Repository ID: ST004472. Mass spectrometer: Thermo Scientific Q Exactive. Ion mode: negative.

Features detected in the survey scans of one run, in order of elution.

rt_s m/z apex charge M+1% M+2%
967 96.960 7.5e4 - - -
967 212.834 4.3e4 - - -
969 141.070 3.9e5 - - -
969 215.837 3.9e5 - - -
969 270.003 3.4e5 - - -
970 77.015 4.3e4 - - -
970 195.905 1.4e5 1 12 -
970 135.895 4.6e4 - - -
971 136.891 1.5e5 - - -
971 272.883 9.6e4 - - -
971 192.911 5.6e4 - - -
971 241.012 4.1e4 - - -
972 155.065 6.1e4 - - -
973 134.894 4.3e5 - - -
974 141.070 3.5e5 - - -
974 236.952 3.2e5 - - -
974 98.972 1.3e5 - - -
975 313.931 8.9e4 - - -
975 314.930 4.3e4 - - -
975 140.963 3.3e5 - - -
976 141.070 3.1e5 - - -
976 320.047 7.6e4 - - -
978 104.035 7.0e4 - - -
980 104.035 6.6e4 - - -
981 239.039 1.3e5 - - -
982 141.070 2.6e5 - - -
982 140.964 2.1e5 - - -
983 140.963 2.4e5 - - -
984 155.065 6.6e4 - - -
986 104.035 6.3e4 - - -
991 155.065 5.7e4 - - -
993 140.964 2.0e5 - - -
995 141.070 1.9e5 - - -
996 125.900 3.2e5 - - -
996 140.963 1.7e5 - - -
999 77.015 4.1e4 - - -
1001 146.908 6.8e4 - - -
1001 147.022 4.6e4 - - -
1001 155.063 4.3e4 - - -
1002 147.023 4.4e4 - - -
1003 140.964 1.6e5 - - -
1004 141.069 1.1e5 - - -
1004 104.035 5.8e4 - - -
1004 155.065 5.4e4 - - -
1004 141.070 1.6e5 - - -
1006 140.964 1.6e5 1 5 -
1008 104.035 5.2e4 - - -
1008 155.063 5.0e4 - - -
1008 147.022 4.9e4 - - -
1008 148.970 4.8e4 - - -
1010 282.957 4.4e4 - - -
1011 154.941 4.7e4 - - -
1013 211.882 4.2e4 - - -
1014 104.035 5.0e4 - - -
1017 141.070 1.4e5 - - -
1017 146.908 5.4e4 - - -
1017 155.063 5.3e4 - - -
1017 147.022 4.7e4 - - -
1017 95.010 4.0e4 - - -
1025 140.964 1.2e5 - - -
1025 260.975 4.2e4 - - -
1026 313.931 3.9e5 - - -
1026 391.908 4.3e4 - - -
1026 141.070 1.2e5 - - -
1027 76.970 2.0e5 - - -
1030 141.069 1.1e5 - - -
1033 156.998 1.5e5 - - -
1033 232.924 5.7e4 - - -
1033 141.070 1.2e5 - - -
1036 140.963 1.1e5 - - -
1036 154.940 6.0e4 - - -
1036 145.042 5.7e4 - - -
1036 94.951 4.4e4 - - -
1037 173.957 8.6e4 - - -
1038 131.035 6.8e4 - - -
1039 145.042 1.2e5 - - -
1039 173.031 1.1e5 - - -
1039 239.039 8.7e4 - - -
1039 293.063 6.8e4 - - -
1040 173.176 1.2e5 - - -
1040 369.197 6.0e4 - - -
1040 155.063 5.6e4 - - -
1040 95.010 4.4e4 - - -
1041 154.940 5.3e4 - - -
1041 173.177 1.2e5 1 7 -
1041 141.070 1.0e5 - - -
1041 77.015 4.0e4 - - -
1043 255.107 2.8e5 - - -
1043 145.042 2.2e5 - - -
1043 145.153 1.9e5 - - -
1043 140.963 1.1e5 - - -
1043 104.035 4.6e4 - - -
1043 196.994 2.8e5 - - -
1043 155.065 8.5e4 - - -
1043 258.081 7.3e4 - - -
1043 347.216 6.7e4 - - -
1044 156.077 2.3e5 - - -
1045 140.964 9.5e4 - - -
1045 155.065 7.8e4 - - -
1045 173.030 6.6e4 - - -
1047 195.086 7.2e4 - - -
1047 341.191 7.0e4 - - -
1048 236.100 7.2e4 - - -
1048 331.093 4.4e4 - - -
1048 94.951 4.2e4 - - -
1048 227.101 3.3e5 1 8 -
1048 174.101 1.4e5 - - -
1048 241.086 1.4e5 - - -
1049 156.998 1.7e5 - - -
1049 230.075 1.2e5 - - -
1049 217.057 8.9e4 - - -
1049 303.087 5.0e4 - - -
1049 185.090 4.9e4 - - -
1050 146.095 1.3e5 - - -
1051 145.042 2.4e5 1 7 -
1051 145.154 1.4e5 - - -
1051 173.031 1.2e5 - - -
1051 140.963 1.0e5 - - -
1051 224.165 6.0e4 - - -
1051 154.940 5.9e4 - - -
1051 398.123 5.5e4 - - -
1051 131.035 6.9e4 - - -
1051 248.071 4.6e4 - - -
1053 145.042 2.4e5 - - -
1053 94.951 4.6e4 - - -
1053 319.063 1.1e5 - - -
1054 145.153 2.2e5 - - -
1054 271.081 6.6e4 - - -
1054 140.964 7.2e4 - - -
1056 76.970 2.2e5 - - -
1058 154.940 5.3e4 - - -
1058 94.951 4.1e4 - - -
1060 145.042 1.8e5 - - -
1060 173.031 8.5e4 - - -
1061 97.000 4.2e4 - - -
1063 279.000 6.3e4 - - -
1063 320.047 1.4e5 - - -
1063 265.057 6.8e4 - - -
1065 145.043 1.2e5 - - -
1067 145.042 1.4e5 - - -
1067 140.964 8.8e4 - - -
1067 154.940 5.7e4 - - -
1069 141.070 8.3e4 - - -
1069 155.063 5.4e4 - - -
1069 95.010 4.2e4 - - -
1071 140.964 8.2e4 - - -
1073 145.154 7.3e4 - - -
1073 154.940 5.6e4 - - -
1078 173.031 4.6e4 - - -
1080 145.154 7.1e4 - - -
1080 141.071 6.7e4 - - -
1080 97.000 5.2e4 - - -
1081 76.970 1.9e5 - - -
1082 355.977 9.4e4 - - -
1083 145.042 7.6e4 - - -
1085 97.000 6.4e4 - - -
1086 77.015 4.3e4 - - -
1091 96.939 7.4e4 - - -
1092 279.997 4.2e4 - - -
1093 76.970 1.8e5 - - -
1094 97.000 7.8e4 - - -
1094 141.070 6.7e4 - - -
1094 145.154 5.7e4 - - -
1095 391.908 5.3e4 - - -
1096 77.015 4.3e4 - - -
1096 145.042 5.1e4 - - -
1097 145.154 4.4e4 - - -
1098 96.939 6.8e4 - - -
1098 155.063 5.0e4 - - -
1100 145.042 4.3e4 - - -
1101 141.070 5.9e4 - - -
1101 315.927 5.9e4 - - -
1101 214.131 4.7e4 - - -
1103 96.939 8.7e4 - - -
1103 140.964 6.1e4 - - -
1103 154.940 5.4e4 - - -
1103 145.042 4.1e4 - - -
1107 155.062 5.2e4 - - -
1109 96.939 8.5e4 - - -
1109 155.063 5.2e4 - - -
1113 173.957 5.0e4 - - -
1115 141.070 5.7e4 - - -
1116 97.000 8.8e4 - - -
1125 155.063 5.3e4 - - -
1125 173.957 4.8e4 - - -
1130 140.963 5.2e4 - - -
1130 96.960 4.6e4 - - -
1132 96.961 4.4e4 - - -
1134 96.939 1.0e5 - - -
1134 154.940 5.4e4 - - -
